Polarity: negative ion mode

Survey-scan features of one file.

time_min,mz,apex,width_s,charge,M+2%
5.67,469.114,1.2e1,3,-,-
5.67,686.261,6.1e0,4,-,-
5.67,181.129,2.7e1,4,-,-
5.67,206.977,1.7e1,6,-,-
5.67,567.100,9.1e0,3,-,-
5.68,821.304,2.4e1,6,-,-
5.68,481.172,1.3e1,3,-,-
5.68,133.014,1.0e1,4,-,-
5.68,621.329,9.7e0,7,-,-
5.68,895.285,6.1e0,4,-,-
5.70,427.159,4.2e1,5,-,-
5.70,183.015,1.7e1,5,-,-
5.71,387.178,1.3e1,2,-,-
5.71,554.068,8.8e0,3,-,-
5.72,575.146,1.2e1,4,-,-
5.73,587.164,5.2e1,3,-,-
5.73,791.329,1.1e1,4,-,-
5.73,178.846,6.1e0,6,-,-
5.73,510.102,1.4e1,4,-,-
5.73,179.108,1.3e1,4,-,-
5.73,724.385,6.1e0,5,-,-
5.74,492.107,4.0e1,5,-,-
5.74,523.354,1.9e1,3,-,-
5.74,162.990,1.3e1,6,-,-
5.74,895.336,1.2e1,4,-,-
5.75,206.979,2.0e1,4,-,-
5.75,619.359,8.1e0,4,-,-
5.76,691.103,4.6e1,4,-,-
5.76,693.096,2.9e1,4,-,-
5.77,223.068,3.7e1,3,-,-
5.77,717.099,1.8e1,3,-,-
5.77,103.924,1.6e1,7,-,-
5.78,567.198,1.1e1,4,-,-
5.78,677.143,3.4e1,5,-,-
5.79,821.324,2.0e1,4,-,-
5.80,178.979,1.1e1,4,-,-
5.80,763.260,7.1e0,5,-,-
5.81,217.865,6.9e0,6,-,-
5.81,684.218,5.8e0,4,-,-
5.83,839.350,2.5e1,6,-,-
5.83,823.352,1.4e1,4,-,-
5.83,645.265,6.1e0,3,-,-
5.84,837.334,2.0e1,4,-,-
5.84,114.948,7.8e0,4,-,-
5.85,663.276,2.5e1,5,-,-
5.86,683.209,1.2e1,4,-,-
5.86,100.940,1.0e1,5,-,-
5.86,559.316,9.0e0,4,-,-
5.86,1087.372,7.1e0,6,-,-
5.87,117.934,1.6e1,4,-,-
5.87,183.017,1.4e1,4,-,-
5.87,173.876,1.3e1,6,-,-
5.87,134.991,1.2e1,13,-,-
5.87,133.016,7.1e0,9,-,-
5.88,146.940,2.5e1,11,-,-
5.88,524.073,2.1e1,4,-,-
5.88,807.304,1.0e1,6,-,-
5.88,125.880,4.1e0,4,-,-
5.89,664.287,1.3e1,6,-,-
5.89,930.375,8.1e0,4,-,-
5.89,967.387,8.1e0,5,-,-
5.89,522.338,1.6e1,6,-,-
5.89,103.920,1.4e1,3,-,-
5.90,519.329,3.9e1,8,-,-
5.90,102.952,3.0e1,23,-,-
5.91,162.987,1.6e1,11,-,-
5.91,218.874,1.3e1,4,-,-
5.91,563.241,4.9e0,3,-,-
5.93,893.329,3.9e1,4,1,-
5.93,837.325,2.8e1,9,-,-
5.93,427.163,2.5e1,5,-,-
5.93,100.936,1.5e1,7,-,-
5.93,190.936,1.1e1,4,-,-
5.93,947.261,5.1e0,3,-,-
5.94,809.330,5.7e1,4,-,-
5.94,821.325,2.0e1,4,-,-
5.94,587.164,1.7e1,4,-,-
5.94,517.149,9.2e0,4,-,-
5.94,521.334,6.3e1,9,-,-
5.95,787.267,2.1e1,5,-,-
5.95,543.168,2.1e1,6,-,-
5.95,831.268,5.1e0,5,-,-
5.96,206.978,2.2e1,7,-,-
5.96,555.049,1.5e1,4,-,-
5.96,677.302,7.1e0,4,-,-
5.97,677.136,2.9e1,6,-,-
5.97,134.992,1.6e1,6,-,-
5.97,103.924,1.5e1,5,-,-
5.98,137.012,5.3e1,31,-,-
5.99,527.178,1.9e1,5,-,-
5.99,119.000,7.1e0,5,-,-
5.99,942.371,5.1e0,4,-,-
6.00,591.185,6.0e1,6,-,-
6.00,959.296,2.9e1,8,-,-
6.00,117.931,1.7e1,6,-,-
6.00,591.173,5.6e1,5,-,-
6.01,546.082,4.1e1,5,-,-
6.01,481.104,3.2e1,4,-,-
6.01,114.938,8.1e0,5,-,-
6.02,1006.152,4.7e1,4,-,-
6.02,476.639,4.6e1,3,-,-
6.02,477.656,4.1e1,3,-,-
6.02,496.105,4.1e1,3,-,-
6.02,592.046,2.7e1,5,-,-
6.02,544.090,2.4e1,4,-,-
6.02,999.249,1.2e1,4,-,-
6.03,532.032,4.6e1,5,-,-
6.03,954.233,3.9e1,3,1,-
6.03,975.251,3.5e1,5,-,-
6.03,518.090,2.8e1,6,-,-
6.03,474.094,2.5e1,5,-,-
6.03,475.104,1.9e1,4,-,-
6.03,344.914,1.1e1,4,-,-
6.03,133.019,1.1e1,4,-,-
6.03,639.007,8.1e0,4,-,-
6.04,586.049,4.5e1,4,-,-
6.04,1009.146,2.4e1,3,-,-
6.04,593.043,2.0e1,6,1,-
6.05,586.040,3.9e1,5,-,-
6.05,560.067,2.5e1,4,-,-
6.05,152.898,1.9e1,5,-,-
6.05,479.745,1.8e1,5,-,-
6.05,727.301,1.1e1,5,-,-
6.05,479.945,2.6e1,3,-,-
6.05,545.024,1.5e1,5,-,-
6.06,118.995,1.0e1,6,-,-
6.07,221.123,1.2e1,4,-,-
6.07,145.933,1.2e1,5,-,-
6.08,430.130,3.0e1,6,-,-
6.08,765.393,2.1e1,4,-,-
6.09,112.989,6.1e0,4,-,-
6.10,102.951,2.8e1,18,-,-
6.11,821.325,5.9e1,5,-,-
6.11,117.936,1.7e1,4,-,-
6.11,909.319,1.1e1,4,-,-
6.12,803.315,3.7e1,7,1,-
6.12,146.942,1.5e1,3,-,-
6.13,134.987,9.1e0,4,-,-
6.14,429.184,3.9e1,5,-,-
6.14,183.015,1.3e1,6,-,-
6.16,178.985,1.3e1,6,-,-
6.17,552.175,7.7e0,6,-,-
6.18,787.255,1.3e1,5,-,-
6.18,118.993,9.1e0,4,-,-
6.18,641.112,8.1e0,3,-,-
6.19,690.112,1.2e1,4,-,-
6.19,983.368,6.1e0,4,-,-
6.20,112.988,1.1e1,4,-,-
6.20,118.939,7.6e0,7,-,-
6.21,134.991,1.4e1,9,-,-
6.21,675.248,7.1e0,5,-,-
6.22,101.943,1.1e1,4,-,-
6.22,117.936,9.1e0,3,-,-
6.22,662.302,8.1e0,3,-,-
6.22,978.316,5.1e0,6,-,-
6.23,607.378,1.7e1,3,-,-
6.23,162.892,7.1e0,6,-,-
6.24,118.997,8.1e0,3,-,-
6.24,794.298,6.1e0,5,-,-
6.26,102.953,3.2e1,11,-,-
6.26,206.976,2.1e1,11,-,-
6.27,162.989,1.7e1,4,-,-
6.27,235.926,6.1e0,4,-,-
6.27,178.980,1.5e1,4,-,-
6.27,114.937,1.1e1,4,-,-
6.27,144.932,1.0e1,9,-,-
6.27,531.287,4.1e0,8,-,-
6.28,691.097,1.5e1,3,-,-
6.28,883.252,5.1e0,4,-,-
6.29,178.986,1.5e1,5,-,-
6.30,839.358,1.1e1,5,-,-
6.30,545.326,1.1e1,5,-,-
6.30,633.272,7.6e0,6,-,-
6.31,806.309,8.1e0,2,-,-
6.31,128.932,5.1e0,6,-,-
6.31,868.327,5.1e0,5,-,-
6.32,114.940,6.1e0,2,-,-
6.32,571.271,5.1e0,6,-,-
6.33,630.264,1.1e1,5,-,-
6.33,745.234,8.1e0,5,-,-
6.33,549.255,5.1e0,6,-,-
6.33,803.319,3.0e1,5,-,-
6.33,162.984,1.3e1,10,-,-
6.34,519.314,3.9e1,6,-,-
6.34,206.974,2.2e1,5,-,-
6.35,218.872,1.3e1,3,-,-
6.36,146.942,1.9e1,8,-,-
6.36,190.935,1.5e1,6,-,-
6.36,841.410,4.1e0,4,-,-
6.37,641.126,4.8e1,7,-,-
6.37,595.115,3.4e1,5,-,-
6.37,690.102,7.7e0,3,-,-
6.37,633.258,6.1e0,5,-,-
6.38,179.112,3.5e1,2,-,-
6.38,135.118,1.2e1,4,-,-
6.38,805.317,1.2e1,6,-,-
6.38,821.329,1.1e1,4,-,-
6.38,115.921,3.0e1,5,-,-
6.38,629.268,1.8e1,4,-,-
6.38,643.145,7.1e0,5,-,-
